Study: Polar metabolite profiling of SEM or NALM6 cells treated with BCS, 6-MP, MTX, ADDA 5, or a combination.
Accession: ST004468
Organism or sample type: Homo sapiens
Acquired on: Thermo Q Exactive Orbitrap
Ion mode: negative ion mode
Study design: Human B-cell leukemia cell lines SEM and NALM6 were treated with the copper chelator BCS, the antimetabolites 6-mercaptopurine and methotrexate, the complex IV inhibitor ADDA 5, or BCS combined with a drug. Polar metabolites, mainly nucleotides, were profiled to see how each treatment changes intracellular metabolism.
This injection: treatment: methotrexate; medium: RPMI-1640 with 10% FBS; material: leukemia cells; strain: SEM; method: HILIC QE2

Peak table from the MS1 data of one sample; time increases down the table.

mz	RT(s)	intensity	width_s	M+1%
378.970	352	1.1e6	4	-
153.992	352	1.1e6	10	-
812.923	352	1.1e6	4	-
213.982	352	1.1e6	18	-
593.982	352	9.9e5	4	-
278.998	352	9.5e5	6	-
382.966	352	9.1e5	4	-
307.126	352	9.0e5	6	-
416.947	352	8.8e5	3	-
310.977	352	8.8e5	4	-
306.841	352	8.7e5	4	-
307.009	352	8.4e5	9	-
436.045	352	8.4e5	4	-
230.995	352	7.8e5	6	-
199.023	352	7.3e5	4	-
321.001	352	6.6e5	3	-
192.031	352	6.5e5	4	-
458.903	352	6.2e5	6	-
294.993	352	6.1e5	6	-
138.969	352	5.7e5	4	-
125.008	352	5.3e5	4	-
229.959	352	5.2e5	4	-
215.988	352	4.5e5	7	-
205.975	352	4.5e5	10	-
122.026	352	4.5e5	18	-
396.174	352	4.3e5	4	-
333.042	352	4.2e5	4	-
350.993	352	3.6e5	4	-
147.016	352	3.3e5	9	-
348.997	352	2.7e5	6	-
625.951	353	2.5e6	4	-
277.944	353	2.1e6	4	-
306.971	353	2.0e6	4	-
257.870	353	1.6e6	6	-
255.233	353	5.5e5	4	-
283.264	353	5.4e5	9	-
289.983	353	4.2e5	4	-
310.986	353	3.7e5	4	-
137.037	353	5.3e5	13	-
258.024	353	4.2e5	4	-
291.974	353	3.5e5	9	-
257.993	356	2.9e6	7	-
308.990	356	1.8e6	7	-
228.979	356	1.8e6	3	-
244.974	356	1.8e6	7	-
257.872	356	1.6e6	3	-
230.982	356	1.5e6	7	-
258.000	356	1.2e6	7	-
394.756	356	1.1e6	3	-
275.972	356	9.8e5	7	-
305.970	356	8.9e5	7	-
256.974	356	8.7e5	7	-
277.975	356	7.8e5	7	-
226.009	356	6.4e5	7	23
225.998	356	5.9e5	3	-
153.992	356	5.8e5	9	-
258.004	356	5.6e5	7	-
260.969	356	5.2e5	6	-
154.996	356	4.3e5	7	-
168.014	356	4.2e5	9	-
189.980	356	4.0e5	6	-
247.977	356	3.5e5	6	-
241.974	356	3.2e5	6	-
121.053	356	2.6e5	6	-
141.986	356	2.5e5	6	-
263.991	356	2.5e5	9	-
275.995	356	2.3e5	9	-
173.027	356	2.0e5	6	-
368.010	356	1.9e5	3	-
494.928	356	1.8e5	6	-
259.045	356	1.8e5	6	-
246.969	356	1.8e5	6	-
272.002	358	2.2e6	6	-
167.006	358	1.9e6	7	-
183.000	358	8.7e5	6	-
165.998	358	5.3e5	13	-
184.962	358	3.6e5	9	-
124.988	358	2.6e5	9	-
164.019	358	2.3e5	9	-
200.998	358	2.3e5	9	-
641.945	359	2.6e6	6	-
380.986	359	1.7e6	3	-
426.937	359	1.6e6	6	-
379.978	359	1.5e6	9	-
394.761	359	1.1e6	6	-
410.960	359	9.6e5	6	-
395.178	359	9.5e5	6	-
261.217	359	9.4e5	6	-
378.970	359	6.7e5	4	-
255.233	359	6.0e5	8	15
416.947	359	5.0e5	5	-
261.965	359	4.3e5	3	-
426.954	359	4.1e5	6	-
475.002	359	3.7e5	7	-
321.001	359	3.7e5	6	-
643.943	359	3.6e5	6	-
333.042	359	3.3e5	7	-
493.935	359	2.7e5	4	-
348.997	359	2.2e5	5	-
365.975	359	2.1e5	6	-
412.957	359	1.8e5	9	-
245.015	359	1.4e6	4	-
259.966	359	9.6e5	3	-
259.968	359	8.4e5	6	-
154.998	359	4.0e5	6	-
134.037	359	3.3e5	13	-
154.049	359	2.9e5	6	-
118.043	359	2.6e5	13	-
139.030	359	1.8e5	6	-
274.000	360	2.4e6	6	-
229.016	360	1.0e6	7	-
241.021	360	3.3e5	8	-
161.037	360	3.0e5	13	-
246.985	360	2.6e5	6	-
135.058	360	2.3e5	10	-
185.987	360	2.1e5	9	-
140.991	360	2.0e5	7	-
309.993	360	1.9e5	6	-
156.997	360	1.7e5	9	-
125.996	360	1.7e5	7	-
139.995	360	1.7e5	9	-
201.982	360	1.7e5	9	-
170.011	360	1.7e5	9	-
136.042	362	7.0e5	26	-
380.986	363	1.5e6	6	-
132.058	363	4.3e5	13	-
130.042	363	4.2e5	12	-
226.997	363	4.1e5	3	-
321.985	363	3.9e5	8	14
120.058	363	3.7e5	15	-
123.058	363	2.5e5	6	-
171.069	363	2.2e5	4	-
163.064	363	2.1e5	6	-
391.034	365	2.7e6	4	-
586.993	365	2.0e6	6	-
367.007	365	1.8e6	9	12
594.979	365	1.1e6	3	-
395.173	365	8.5e5	6	-
390.038	365	7.0e5	4	-
398.967	365	6.5e5	12	-
307.000	365	5.4e5	4	-
409.043	365	5.0e5	3	-
352.016	365	2.3e5	4	-
85.029	365	1.5e6	6	-
83.025	365	1.5e6	6	-
80.965	365	1.4e6	6	-
272.002	365	1.2e6	6	-
109.042	365	1.0e6	15	-
91.030	365	1.0e6	6	-
92.025	365	5.0e5	6	-
105.020	365	4.6e5	6	-
128.037	365	4.4e5	22	-
122.037	365	2.9e5	6	-
75.009	365	2.9e5	6	-
133.053	365	2.6e5	6	-
95.025	365	2.4e5	6	-
82.030	365	2.4e5	6	-
74.025	365	2.3e5	6	-
85.004	365	2.2e5	6	-
88.004	365	2.0e5	6	-
121.031	365	1.9e5	6	-
97.041	365	1.7e5	6	-
150.069	365	1.7e5	6	-
229.977	365	1.7e5	3	-
147.031	366	2.4e6	6	-
112.989	366	1.8e6	6	-
89.024	366	1.0e6	6	-
94.981	366	8.7e5	6	-
243.990	366	3.1e5	5	-
98.025	366	2.6e5	6	-
110.026	366	2.2e5	6	-
123.996	366	1.8e5	6	-
96.009	366	1.7e5	6	-
233.031	368	1.9e6	3	8
272.002	368	1.3e6	4	-
226.997	368	6.9e5	4	-
229.977	368	2.8e5	13	-
228.993	368	2.2e5	4	-
204.979	369	5.0e5	9	-
154.997	369	2.8e5	6	-
260.969	369	1.9e5	6	-
213.992	371	1.5e6	10	-
121.001	371	1.4e6	9	-
198.015	371	1.3e6	12	-
123.016	371	7.9e5	7	-
212.076	371	6.2e5	9	-
201.992	371	6.1e5	7	-
135.988	371	5.2e5	10	-
154.015	371	4.9e5	21	-
212.985	371	4.4e5	7	-
175.011	371	4.3e5	10	-
162.003	371	4.0e5	9	-
199.023	371	3.8e5	7	-
203.083	371	3.7e5	9	-
171.016	371	3.2e5	10	-
189.993	371	2.6e5	7	-
214.987	371	2.6e5	4	-
151.995	371	2.2e5	10	-
234.985	371	2.0e5	4	-
166.055	371	1.9e5	7	-
134.008	371	1.9e5	9	-
198.003	371	1.9e5	7	-
291.974	371	1.8e5	4	-
123.988	371	1.8e5	10	-
177.980	371	1.8e5	9	-
87.996	371	1.7e5	6	-
409.043	372	2.7e6	5	14
379.978	372	2.7e6	3	-
367.007	372	2.5e6	4	13
380.986	372	2.3e6	4	12
390.038	372	2.2e6	4	-
351.012	372	2.1e6	4	-
395.955	372	1.8e6	6	-
426.937	372	1.7e6	4	-
594.979	372	1.3e6	4	14
277.009	372	1.2e6	9	-
625.951	372	1.2e6	4	29
378.970	372	9.9e5	3	-
436.045	372	9.9e5	4	-
321.985	372	9.0e5	3	-
398.956	372	8.4e5	4	13
278.983	372	7.8e5	4	-
373.022	372	7.7e5	4	-
395.940	372	6.9e5	4	-
408.047	372	6.2e5	5	-
382.967	372	4.6e5	4	-
584.977	372	4.2e5	3	-
538.013	372	4.2e5	4	-
316.040	372	4.1e5	4	-
301.011	372	3.9e5	3	-
593.980	372	3.8e5	4	-
366.987	372	3.7e5	9	-
427.055	372	3.6e5	3	-
425.004	372	3.5e5	3	-
243.990	372	3.4e5	6	-
364.062	372	3.4e5	3	-
458.903	372	3.2e5	3	-
286.919	372	3.1e5	5	-
426.955	372	2.7e5	4	-
372.026	372	2.2e5	6	-
428.932	372	2.2e5	4	-
353.008	372	2.1e5	4	-
310.977	372	2.1e5	6	-
413.085	372	2.1e5	6	-
406.991	372	1.9e5	3	-
372.958	372	1.8e5	4	-
593.959	372	1.8e5	4	-
244.007	372	1.8e5	5	-
377.053	372	1.8e5	6	-
345.027	372	1.8e5	9	-
275.029	372	1.7e5	4	-
812.923	372	8.8e5	9	39
154.964	372	6.3e5	9	-
214.010	372	3.5e5	6	-
157.124	372	2.1e5	9	-
255.233	373	6.1e5	8	-
605.003	373	1.9e5	4	-
760.968	374	1.3e6	7	24
87.885	374	1.0e6	9	-
277.990	374	8.2e5	10	9
126.987	374	7.2e5	9	-
175.026	374	6.6e5	7	-
416.947	374	5.1e5	5	17
228.979	374	4.9e5	7	-
776.962	374	4.6e5	6	-
87.883	374	3.8e5	9	-
152.037	374	3.1e5	22	-
352.016	374	2.8e5	9	-
192.031	374	2.5e5	9	-
167.989	374	2.0e5	6	-
214.996	374	1.8e5	9	-
122.992	375	2.5e6	4	-
350.975	375	2.4e6	3	-
233.030	375	2.1e6	3	-
165.041	375	1.2e6	10	-
124.989	375	6.3e5	7	-
135.031	375	5.9e5	18	-
258.977	375	4.5e5	6	-
127.005	375	3.4e5	16	-
395.167	375	3.2e5	5	-
122.026	375	2.8e5	6	-
209.031	375	2.3e5	7	-
258.089	375	2.2e5	4	-
347.026	376	1.7e6	5	12
410.960	376	3.6e5	9	-
364.051	376	3.2e5	5	-
257.963	376	1.9e5	5	-
323.062	376	1.8e5	11	-
246.023	377	9.0e5	6	-
130.042	377	6.1e5	4	-
132.058	377	6.1e5	6	-
395.178	377	5.1e5	5	-
118.043	377	4.3e5	6	-
106.997	377	4.3e5	7	-
120.058	377	3.6e5	6	-
145.053	377	3.6e5	4	-
192.024	377	2.4e5	7	-
395.023	377	2.2e5	4	-
335.062	377	2.0e5	4	-
134.037	377	2.0e5	7	-
148.053	377	1.9e5	6	-
289.037	377	1.9e5	4	-
278.012	377	1.8e5	5	-
230.995	377	1.7e5	6	-
109.042	378	8.5e5	7	-
234.034	378	2.7e5	5	-
136.053	378	2.3e5	6	-
124.053	378	2.1e5	6	-
555.021	379	3.0e6	4	22
537.009	379	1.8e6	4	-
145.015	383	2.5e6	15	-
272.002	383	2.1e6	6	-
226.997	383	1.7e6	6	7
347.026	383	1.1e6	4	-
383.047	383	1.1e6	6	-
175.026	383	6.0e5	7	-
115.005	383	4.6e5	9	-
229.977	383	3.6e5	4	-
364.052	383	3.0e5	4	-
352.971	383	2.8e5	6	-
401.057	383	2.5e5	6	-
261.966	383	2.1e5	3	-
107.992	383	2.0e5	7	-
89.024	384	1.3e6	6	-
122.026	384	2.3e5	7	-
121.031	384	2.1e5	9	-
283.264	390	5.8e5	6	24
395.168	390	3.8e5	4	-
537.009	391	2.2e6	5	30
390.037	391	2.2e6	3	-
246.023	391	2.1e6	3	14
367.007	391	1.9e6	6	19
380.986	391	1.7e6	5	16
426.938	391	1.7e6	4	11
436.046	391	1.0e6	5	14
373.022	391	8.9e5	3	-
408.047	391	7.7e5	3	-
594.979	391	7.6e5	3	22
382.966	391	7.5e5	3	-
625.951	391	6.9e5	6	30
277.943	391	6.8e5	4	-
398.956	391	6.8e5	3	-
378.970	391	6.2e5	3	-
261.981	391	6.0e5	4	-
366.987	391	5.5e5	5	-
458.903	391	4.5e5	3	-
416.947	391	4.3e5	6	-
289.037	391	4.1e5	4	-
641.946	391	4.0e5	4	24
410.960	391	3.8e5	6	-
323.062	391	3.1e5	5	-
321.985	391	2.9e5	4	-
427.055	391	2.7e5	4	-
248.002	391	2.7e5	3	-
425.004	391	2.6e5	3	-
584.977	391	2.5e5	4	-
384.975	391	2.5e5	4	-
372.026	391	2.3e5	4	-
330.047	391	2.2e5	6	-
408.059	391	2.1e5	4	-
348.997	391	2.1e5	4	-
407.028	391	2.0e5	3	-
460.899	391	1.9e5	4	-
365.054	391	1.8e5	4	-
233.031	391	2.7e6	7	-
351.012	391	2.4e6	5	14
379.978	391	1.6e6	5	-
261.010	391	1.0e6	3	-
226.997	391	1.0e6	4	-
350.976	391	1.0e6	4	15
316.040	391	8.8e5	5	-
383.047	391	8.7e5	4	-
347.026	391	8.5e5	5	15
230.990	391	4.5e5	6	-
593.978	391	4.1e5	3	-
390.049	391	3.8e5	3	-
321.001	391	3.7e5	5	-
364.062	391	3.7e5	3	-
553.004	391	3.6e5	3	-
286.919	391	3.2e5	3	-
413.085	391	2.8e5	6	-
229.977	391	2.7e5	5	-
228.994	391	2.6e5	5	-
220.008	391	2.5e5	3	-
401.057	391	2.5e5	5	-
244.007	391	2.3e5	3	-
232.008	391	2.1e5	3	-
337.042	391	2.0e5	6	-
243.990	391	2.0e5	3	-
345.028	391	1.8e5	3	-
288.917	391	1.8e5	3	-
294.993	391	1.7e5	3	-
87.885	396	1.8e5	4	-
138.987	397	2.9e6	6	6
205.987	397	2.0e5	9	-
213.992	397	1.9e5	9	-
106.997	397	1.8e5	6	-
199.011	397	1.7e5	9	-
395.000	398	3.9e5	7	-
395.167	398	2.5e5	9	-
